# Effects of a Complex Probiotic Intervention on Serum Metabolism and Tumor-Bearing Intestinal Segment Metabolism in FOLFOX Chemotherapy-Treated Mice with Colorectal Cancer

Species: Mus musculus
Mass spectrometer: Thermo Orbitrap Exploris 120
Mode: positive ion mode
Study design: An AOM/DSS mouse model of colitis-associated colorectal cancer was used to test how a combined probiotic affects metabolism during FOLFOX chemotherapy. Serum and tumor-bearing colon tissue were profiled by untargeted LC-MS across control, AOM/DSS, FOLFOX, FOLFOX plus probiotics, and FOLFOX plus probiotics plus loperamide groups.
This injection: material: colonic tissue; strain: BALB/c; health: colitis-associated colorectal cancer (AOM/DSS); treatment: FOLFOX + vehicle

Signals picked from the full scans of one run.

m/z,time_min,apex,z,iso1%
188.128,2.93,2.5e5,-,-
107.967,2.93,2.4e5,-,-
164.109,2.93,1.8e5,-,-
309.138,2.95,1.0e6,-,-
145.133,2.95,9.7e5,-,-
188.074,2.95,4.7e5,-,-
318.191,2.95,4.4e5,-,-
170.063,2.95,3.1e5,-,-
247.004,2.95,3.1e5,-,-
297.991,2.95,2.4e5,-,-
265.052,2.95,2.1e5,-,-
246.145,2.96,4.7e5,-,-
161.128,2.96,2.8e5,-,-
104.104,2.96,2.6e5,-,-
584.472,2.96,2.2e5,-,-
100.112,2.96,2.1e5,-,-
97.991,2.96,2.1e5,-,-
274.049,2.96,2.0e5,-,-
482.405,2.96,1.9e5,-,-
526.430,2.96,1.8e5,-,-
570.457,2.96,1.7e5,-,-
540.447,2.96,1.6e5,-,-
239.087,2.97,1.1e6,-,-
85.028,2.97,1.1e6,-,-
220.043,2.97,1.0e6,-,-
144.102,2.97,8.8e5,-,-
100.113,2.97,6.0e5,-,-
216.072,2.97,5.3e5,-,-
255.065,2.97,4.9e5,-,-
206.077,2.97,4.4e5,-,-
242.062,2.97,4.0e5,-,-
85.027,2.97,3.5e5,-,-
258.040,2.97,2.9e5,-,-
101.107,2.97,1.8e5,-,-
307.064,2.98,4.4e5,-,-
117.068,2.98,3.3e5,-,-
277.096,2.98,3.0e5,-,-
200.103,2.98,1.7e5,-,-
438.378,2.98,1.2e5,-,-
155.118,2.98,1.1e5,-,-
323.039,2.99,6.3e5,-,-
318.021,2.99,3.2e5,-,-
245.124,2.99,3.2e5,-,-
123.941,2.99,2.0e5,-,-
174.123,3.00,6.6e5,-,-
360.955,3.00,3.6e5,-,-
379.903,3.00,1.6e5,-,-
183.005,3.00,1.6e5,-,-
458.932,3.00,1.6e5,-,-
334.920,3.00,1.4e5,-,-
120.106,3.00,1.3e5,-,-
141.066,3.01,6.0e5,-,-
78.956,3.01,5.2e5,-,-
162.899,3.01,4.6e5,-,-
416.864,3.01,2.2e5,-,-
334.864,3.01,1.9e5,-,-
120.096,3.01,1.7e5,-,-
379.781,3.01,1.0e5,-,-
432.895,3.01,9.5e4,-,-
121.099,3.01,8.7e4,-,-
254.161,3.01,8.7e4,-,-
167.154,3.01,8.4e4,-,-
123.055,3.01,7.8e4,-,-
191.982,3.03,1.1e6,-,-
392.906,3.03,7.6e5,-,-
196.952,3.03,5.1e5,-,-
474.906,3.03,4.7e5,1,23
350.896,3.03,3.9e5,-,-
164.128,3.03,2.3e5,-,-
227.175,3.03,2.3e5,-,-
140.047,3.03,2.0e5,-,-
432.841,3.03,1.8e5,-,-
612.818,3.03,1.8e5,-,-
577.695,3.03,1.8e5,-,-
514.841,3.03,1.7e5,-,-
438.788,3.03,1.5e5,-,-
193.998,3.03,1.5e5,-,-
193.980,3.03,1.4e5,-,-
252.918,3.03,1.3e5,-,-
237.978,3.03,1.3e5,-,-
374.750,3.03,1.1e5,-,-
189.967,3.03,1.1e5,-,-
352.894,3.03,1.1e5,-,-
530.820,3.03,1.0e5,-,-
390.831,3.03,1.0e5,-,-
475.759,3.03,9.4e4,-,-
547.360,3.03,8.9e4,-,-
418.862,3.03,8.6e4,-,-
193.961,3.03,8.5e4,-,-
218.943,3.04,1.3e6,-,-
412.764,3.04,1.1e6,-,-
180.871,3.04,1.0e6,-,-
476.744,3.04,1.0e6,-,-
638.699,3.04,1.0e6,1,28
414.743,3.04,1.0e6,-,-
376.787,3.04,9.0e5,-,-
372.829,3.04,8.9e5,-,-
276.831,3.04,6.8e5,-,-
372.752,3.04,6.4e5,-,-
316.920,3.04,6.4e5,-,-
576.699,3.04,6.0e5,-,-
195.881,3.04,5.4e5,-,-
416.742,3.04,5.0e5,-,-
274.852,3.04,4.7e5,-,-
676.653,3.04,4.7e5,1,38
514.699,3.04,4.6e5,-,-
474.764,3.04,4.5e5,-,-
430.871,3.04,4.2e5,-,-
478.742,3.04,4.2e5,-,-
292.881,3.04,4.1e5,-,-
414.762,3.04,4.1e5,-,-
452.699,3.04,3.8e5,-,-
578.698,3.04,3.7e5,-,-
470.806,3.04,3.7e5,-,-
378.787,3.04,3.5e5,-,-
120.966,3.04,3.5e5,-,-
674.674,3.04,3.1e5,-,-
374.827,3.04,3.1e5,-,-
538.743,3.04,2.9e5,-,-
374.808,3.04,2.9e5,-,-
274.909,3.04,2.8e5,-,-
428.795,3.04,2.7e5,-,-
318.783,3.04,2.6e5,-,-
516.697,3.04,2.5e5,-,-
138.919,3.04,2.5e5,-,-
636.720,3.04,2.5e5,1,22
738.654,3.04,2.4e5,1,44
156.042,3.04,2.4e5,-,-
396.790,3.04,2.3e5,-,-
192.906,3.04,2.3e5,-,-
838.612,3.04,2.3e5,-,-
140.936,3.04,2.3e5,-,-
238.913,3.04,2.2e5,-,-
776.610,3.04,2.2e5,1,60
338.832,3.04,2.2e5,-,-
536.764,3.04,2.2e5,-,-
490.883,3.04,2.1e5,-,-
394.904,3.04,1.9e5,-,-
220.941,3.04,1.9e5,-,-
876.570,3.04,1.8e5,1,57
313.899,3.04,1.8e5,-,-
375.803,3.04,1.7e5,-,-
774.630,3.04,1.7e5,1,42
454.697,3.04,1.7e5,-,-
574.719,3.04,1.7e5,-,-
166.950,3.04,1.6e5,-,-
476.763,3.04,1.6e5,-,-
614.653,3.04,1.6e5,1,39
642.697,3.04,1.5e5,-,-
112.895,3.04,1.5e5,-,-
840.612,3.04,1.4e5,-,-
318.918,3.04,1.4e5,-,-
736.676,3.04,1.4e5,-,-
98.926,3.04,1.4e5,-,-
277.104,3.04,1.4e5,-,-
237.892,3.04,1.3e5,-,-
540.741,3.04,1.3e5,-,-
312.902,3.04,1.3e5,-,-
141.913,3.04,1.3e5,-,-
431.770,3.04,1.3e5,-,-
550.676,3.04,1.2e5,-,-
418.740,3.04,1.2e5,-,-
276.850,3.04,1.2e5,-,-
197.879,3.04,1.2e5,-,-
812.588,3.04,1.1e5,-,-
614.815,3.04,1.1e5,-,-
512.719,3.04,1.1e5,-,-
480.740,3.04,1.1e5,-,-
680.651,3.04,1.1e5,-,-
293.858,3.04,1.1e5,-,-
488.808,3.04,1.0e5,-,-
321.131,3.04,9.7e4,-,-
760.637,3.04,9.5e4,-,-
814.572,3.04,9.5e4,-,-
580.695,3.04,9.3e4,-,-
612.674,3.04,9.1e4,-,-
836.633,3.04,9.0e4,-,-
282.947,3.04,8.7e4,-,-
516.839,3.04,8.6e4,-,-
398.788,3.04,8.5e4,-,-
503.334,3.04,8.5e4,-,-
574.881,3.04,8.5e4,-,-
458.791,3.04,8.1e4,-,-
277.826,3.05,3.1e5,-,-
174.112,3.05,2.7e5,-,-
233.078,3.05,1.4e5,-,-
182.888,3.05,1.4e5,-,-
292.853,3.05,1.2e5,-,-
160.181,3.05,1.1e5,-,-
224.821,3.05,1.1e5,-,-
515.694,3.05,1.0e5,-,-
152.022,3.05,7.9e4,-,-
86.909,3.06,1.2e6,-,-
373.132,3.06,7.0e5,1,20
156.149,3.06,6.3e5,-,-
222.823,3.06,2.2e5,-,-
79.990,3.06,1.6e5,-,-
120.107,3.06,1.6e5,-,-
120.097,3.06,1.4e5,-,-
140.877,3.06,1.0e5,-,-
